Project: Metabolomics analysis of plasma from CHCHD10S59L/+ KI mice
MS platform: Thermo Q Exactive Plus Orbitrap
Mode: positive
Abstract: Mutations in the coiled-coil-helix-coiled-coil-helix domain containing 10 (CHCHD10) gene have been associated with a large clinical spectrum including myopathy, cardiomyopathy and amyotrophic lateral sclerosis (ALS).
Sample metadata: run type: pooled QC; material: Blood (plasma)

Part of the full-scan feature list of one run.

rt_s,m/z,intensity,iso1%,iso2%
877,130.087,3.3e7,7,-
881,256.095,3.5e6,8,2
882,203.151,5.6e6,8,-
888,293.098,2.4e8,11,2
888,235.093,1.5e7,-,-
888,160.061,9.6e6,7,1
888,346.010,7.3e6,-,-
890,132.066,3.2e6,-,-
891,189.087,5.4e6,-,-
891,125.987,5.7e6,-,-
891,315.081,2.1e7,11,-
891,167.013,7.5e6,-,-
893,331.046,8.0e6,-,-
894,171.096,3.2e6,-,-
895,124.087,9.4e6,-,-
896,170.093,4.1e7,-,-
898,309.166,3.6e6,-,-
901,203.151,2.1e7,9,-
917,177.087,9.9e7,7,-
917,102.056,9.8e6,5,-
917,191.103,5.8e6,-,-
923,187.072,1.7e7,8,1
924,161.129,1.3e7,8,-
941,147.113,8.2e6,8,-
942,170.093,2.9e7,8,-
983,259.114,4.3e7,-,-
984,260.115,5.6e6,12,-
985,258.111,4.7e8,-,-
985,104.108,1.5e7,5,-
985,515.214,1.5e7,18,3
989,198.124,1.4e7,10,1
989,154.134,5.1e6,9,-
994,293.099,2.9e7,-,-
996,235.093,3.5e6,-,-
996,315.081,7.7e6,12,-
1002,343.666,1.6e7,36,-
1020,175.144,4.2e6,-,-
1024,184.074,9.9e6,-,-
1046,104.108,3.2e6,5,-
1062,241.130,6.2e6,12,-
1063,315.081,1.1e7,10,2
1074,189.160,4.5e7,9,-
1074,242.114,7.6e6,10,1
1077,293.099,5.7e7,11,2
1084,235.093,1.2e7,-,-
